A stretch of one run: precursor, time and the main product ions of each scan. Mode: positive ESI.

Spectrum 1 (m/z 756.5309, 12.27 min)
**+ (below 10%)** 754.4116	753.6754	737.4667	715.6855	696.5569	695.7864	695.5305	688.6138	685.7180	673.7544	663.6109	632.5849	607.5469	551.4661	503.0201	487.0356	461.2066	337.2076	321.3096	279.8372	266.0242	229.0158
**++ (10-50%)** 754.6082	753.6144	714.5645	713.5682	696.5212	687.6143	655.4913	495.3927	227.0040	94.0883
**+++ (above 50% of base peak)** 712.5580	711.5579	686.6107	685.6069

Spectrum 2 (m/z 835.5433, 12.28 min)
**+ (below 10%)** 771.6623	764.7958	685.6119	568.0314	567.1030	563.1802	535.5770	507.9403	462.9820	435.3622	431.0990	364.0190	341.3172	327.0830	320.3075	303.9393	291.2624	244.0103	226.9419	175.1327	174.1718	157.9181	123.1475
**++ (10-50%)** 771.0565	703.0409	686.6149	635.0364	567.0298	499.0255	431.0255	363.0204	295.0126	175.1692	159.0072
**+++ (above 50% of base peak)** 227.0088	173.1209

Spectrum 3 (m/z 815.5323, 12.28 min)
**+ (below 10%)** 727.7095	710.7399	685.0225	664.6194	613.0673	609.2242	607.5326	551.4610	543.0672	519.1765	509.5701	486.4336	473.3267	402.3991	251.2519	216.9786	158.9996	153.1736	152.1545	135.1454	135.0378
**++ (10-50%)** 813.7712	686.6176	685.6101	583.0166	541.0218	535.4085	523.7310	517.0245	431.0132	227.0090	149.1471	147.1571	146.1504	110.1318
**+++ (above 50% of base peak)** 150.1642

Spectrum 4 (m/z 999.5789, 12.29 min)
**+ (below 10%)** 773.9387	759.3889	687.9691	687.6033	633.7311	592.9641	567.0391	561.3867	456.9500	439.2582	341.3522	341.2805	340.2076	339.3695	339.3380	338.2645	333.3295	266.0262	228.0167	158.9980
**++ (10-50%)** 997.9260	932.0069	728.9772	703.0427	690.6448	686.6305	686.5928	685.6143	466.6984	431.0243	363.0122	338.1929	301.0762	227.0069	130.0152
**+++ (above 50% of base peak)** 337.1889

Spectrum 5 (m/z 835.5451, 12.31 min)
**+ (below 10%)** 709.4006	704.8538	619.0289	552.5105	420.8828	394.1764	370.2002	320.8687	290.8839	289.0945	242.9245	179.1195	176.1373	171.1042	171.0667	146.1154	107.0392
**++ (10-50%)** 771.4912	770.8517	702.8599	634.8907	587.4635	584.4621	567.8907	566.8868	547.4790	498.8994	430.9153	362.9211	294.9352	291.1917	227.9523	175.1198	173.0781	158.9614
**+++ (above 50% of base peak)** 226.9513

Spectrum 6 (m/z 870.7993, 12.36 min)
**+ (below 10%)** 866.6313	719.5483	656.7881	588.1226	546.3834	543.1132	420.8895	398.3429	294.9314	242.9361	216.9177	213.1412	150.0967	140.1436	108.0792
**++ (10-50%)** 867.5711	867.4958	833.8359	634.8718	605.9057	593.2712	567.8978	566.8892	500.9060	498.9042	432.9379	430.9149	362.9314	352.8820	308.0116	276.1460	253.0654	243.9515	192.8531	120.9900
**+++ (above 50% of base peak)** 226.9518

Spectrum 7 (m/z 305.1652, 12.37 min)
**+++ (above 50% of base peak)** 303.1687	303.1397	243.1626	173.9835	158.9653	129.9913

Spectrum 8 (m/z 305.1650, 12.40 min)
**+++ (above 50% of base peak)** 303.1927	303.1224	293.8842	285.0703	277.0460	267.2102	236.1318	235.1175

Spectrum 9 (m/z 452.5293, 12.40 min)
**++ (10-50%)** 226.9554
**+++ (above 50% of base peak)** 450.7497	450.3780	450.3104	450.2090	449.9050	449.2720	448.7660	442.3553	393.2199	386.2490	371.1566	350.2150	349.1804	321.1276	315.1533	229.2706	228.2712	226.2490	216.9182	170.1561

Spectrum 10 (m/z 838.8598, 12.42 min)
**+ (below 10%)** 836.7429	835.7418	797.2142	771.4786	770.8465	743.7627	635.8828	634.9374	634.8829	611.2924	603.3958	567.8970	540.9083	447.9072	417.9838	415.3107	378.9584	373.1807	322.2384	313.2665	296.9155	294.9359	228.9518	205.1889	198.9565	197.9723	179.1058	156.9856	91.0539
**++ (10-50%)** 702.8668	566.8846	498.8987	430.9110	362.9265	158.9627
**+++ (above 50% of base peak)** 226.9506

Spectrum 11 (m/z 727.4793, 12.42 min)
**+ (below 10%)** 725.3639	724.5654	686.5150	682.3777	681.9151	663.4464	659.2904	590.8099	571.2422	535.9300	519.9662	511.5683	495.5889	473.2677	461.0427	430.9695	421.9032	382.3094	377.0894	356.1778	321.8563	311.2865	310.7354	305.1996	253.8895	245.0410	229.1355	228.9518	216.9062	189.0690	158.9615
**++ (10-50%)** 687.4296	657.3689	226.9515
**+++ (above 50% of base peak)** 686.4412	685.4330

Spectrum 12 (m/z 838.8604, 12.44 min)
**+ (below 10%)** 836.9709	772.4739	771.4819	770.9271	770.8542	768.7293	756.5334	704.8622	703.8588	674.8853	634.9336	634.8764	587.4809	493.4374	472.3843	468.3485	417.3000	401.9271	363.9506	356.1812	329.2532	292.1906	283.2488	272.9177	266.9958	265.9659	209.0410	151.8353	108.9520
**++ (10-50%)** 702.8606	567.8947	566.8868	498.8993	362.9176	158.9644
**+++ (above 50% of base peak)** 226.9496

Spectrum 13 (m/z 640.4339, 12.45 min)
**++ (10-50%)** 638.7104	637.6245	636.4139	627.0397	598.3167	552.3450	508.9378	497.3311	469.9241	467.6855	466.2103	439.1635	432.9172	354.8790	331.2388	312.2967	310.2932	306.1005	295.2577	294.9363	284.2680	272.2014	228.9636	191.1819	159.9630	158.9639	122.0968	107.0492
**+++ (above 50% of base peak)** 638.4668	633.1746	569.3168	362.9213	283.2582	265.9626	226.9487	92.9743

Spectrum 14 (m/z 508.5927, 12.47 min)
**++ (10-50%)** 506.8921	506.5757	506.5074	506.1620	505.8128	498.8987	492.5046	486.9420	467.3021	464.5055	441.3806	437.2396	421.2183	394.4000	381.2931	371.1534	365.1955	362.8223	333.9462	226.9490	187.8774	135.0034	54.0268
**+++ (above 50% of base peak)** 505.3390	464.9861	453.8142	451.7941	439.1553	438.2384	284.3269	272.1946	271.3153	242.2942	158.9639

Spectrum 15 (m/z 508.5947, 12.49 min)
**++ (10-50%)** 506.5670	506.5275	505.5242	466.5037	465.5273	451.3631	446.8670	445.1143	441.2932	441.2513	441.1636	438.2339	397.7870	384.2065	374.8778	369.0779	360.1927	334.2194	324.8873	315.2702	310.1951	295.1688	283.1685	243.2588	232.8983	218.1388	186.9049	182.1898	171.0636	169.1971	130.0026	96.0896
**+++ (above 50% of base peak)** 439.1456	437.2376	371.1533	226.9493

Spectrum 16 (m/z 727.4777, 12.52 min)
**+ (below 10%)** 724.7851	724.5847	723.4918	706.8439	695.4711	687.4551	668.8165	661.4816	641.4270	618.7617	605.2955	583.8895	569.3325	563.4969	540.9412	498.9840	487.3820	459.8037	456.8489	454.3657	453.1956	420.9052	401.9489	277.1335	276.8751	250.8829	230.0372	226.8846	184.8911	164.9162
**++ (10-50%)** 686.4582	226.9544	218.9333	158.9689
**+++ (above 50% of base peak)** 727.4838	685.4539

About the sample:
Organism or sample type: Cyanobacteria
Mass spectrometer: maXis
Preparation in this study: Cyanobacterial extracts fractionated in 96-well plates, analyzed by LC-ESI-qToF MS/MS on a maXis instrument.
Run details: method: LC-ESI-qToF MS/MS, maXis
Dataset: Cyanobacteria
Repository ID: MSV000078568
